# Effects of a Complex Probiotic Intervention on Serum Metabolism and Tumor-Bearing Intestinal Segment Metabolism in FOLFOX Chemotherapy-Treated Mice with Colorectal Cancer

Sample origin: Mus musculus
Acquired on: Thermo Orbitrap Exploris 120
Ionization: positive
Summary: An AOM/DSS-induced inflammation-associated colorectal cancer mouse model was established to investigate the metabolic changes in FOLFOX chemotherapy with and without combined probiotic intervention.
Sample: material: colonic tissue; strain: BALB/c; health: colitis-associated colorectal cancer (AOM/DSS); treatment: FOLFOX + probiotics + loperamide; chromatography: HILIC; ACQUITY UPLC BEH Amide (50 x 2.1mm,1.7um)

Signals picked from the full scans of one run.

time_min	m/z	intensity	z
4.35	305.001	7.9e5	-
4.35	313.112	4.6e5	-
4.35	362.203	3.3e5	-
4.35	461.248	2.9e5	-
4.35	364.065	2.7e5	-
4.37	454.277	3.5e5	1
4.37	419.189	3.3e5	-
4.37	571.351	3.0e5	2
4.37	473.272	3.0e5	-
4.37	372.224	2.7e5	-
4.38	756.869	1.2e6	2
4.38	262.176	1.1e6	-
4.38	261.156	7.9e5	-
4.38	433.204	7.4e5	-
4.38	745.878	6.2e5	2
4.38	376.194	5.6e5	1
4.38	754.392	4.7e5	2
4.38	612.128	2.7e5	-
4.38	764.856	2.5e5	2
4.39	465.051	3.9e5	-
4.39	727.027	2.4e5	3
4.39	483.015	2.2e5	-
4.40	449.077	1.2e6	1
4.40	771.875	1.1e6	2
4.40	399.145	8.8e5	1
4.40	488.258	7.8e5	1
4.40	769.397	7.2e5	2
4.40	760.884	6.1e5	2
4.40	284.663	4.7e5	2
4.40	690.597	4.6e5	-
4.40	690.347	3.6e5	-
4.40	457.252	3.4e5	-
4.40	779.861	2.6e5	-
4.40	467.253	2.6e5	2
4.41	223.082	1.1e6	-
4.41	320.975	5.6e5	-
4.41	390.198	3.5e5	-
4.42	261.037	1.6e6	1
4.42	521.067	1.5e6	1
4.42	243.026	1.5e6	1
4.42	543.049	8.7e5	-
4.42	541.298	8.4e5	1
4.42	565.031	3.1e5	-
4.43	278.063	1.2e6	1
4.43	225.016	1.2e6	-
4.43	298.993	9.1e5	-
4.43	170.058	6.0e5	-
4.43	489.231	5.4e5	2
4.43	718.713	4.9e5	-
4.43	207.005	4.9e5	-
4.43	127.039	4.8e5	-
4.43	402.979	4.3e5	-
4.43	419.225	3.7e5	-
4.43	286.158	3.2e5	-
4.43	98.984	2.9e5	-
4.43	329.716	2.6e5	-
4.43	142.948	2.6e5	-
4.43	260.053	2.3e5	-
4.45	293.098	1.1e6	-
4.45	664.172	3.3e5	-
4.46	235.071	6.0e5	-
4.46	806.401	3.8e5	-
4.47	402.056	1.7e6	1
4.47	584.133	7.7e5	-
4.47	424.038	6.1e5	-
4.47	314.668	3.5e5	2
4.47	291.659	3.0e5	-
4.49	233.149	2.1e6	1
4.49	244.165	9.9e5	1
4.49	652.806	5.3e5	-
4.49	543.075	5.1e5	-
4.49	426.246	5.0e5	1
4.49	276.168	4.9e5	2
4.49	517.742	4.5e5	2
4.49	213.626	2.7e5	-
4.50	338.076	9.7e5	1
4.50	417.733	7.7e5	2
4.50	287.189	3.5e5	2
4.50	422.978	2.2e5	-
4.51	302.164	2.9e6	2
4.51	424.065	1.6e6	1
4.51	305.027	1.6e6	-
4.51	488.258	6.1e5	1
4.51	446.047	5.1e5	-
4.51	301.187	4.6e5	-
4.51	498.254	4.0e5	2
4.51	565.084	4.0e5	-
4.51	179.982	3.7e5	-
4.51	406.146	3.4e5	-
4.51	439.236	2.8e5	2
4.51	387.089	2.5e5	-
4.51	284.651	2.3e5	-
4.51	327.009	2.2e5	-
4.51	321.001	2.2e5	-
4.53	164.008	1.6e6	-
4.53	235.092	1.1e6	1
4.53	565.603	8.7e5	3
4.53	220.003	6.7e5	-
4.53	304.161	4.9e5	-
4.53	847.901	2.5e5	-
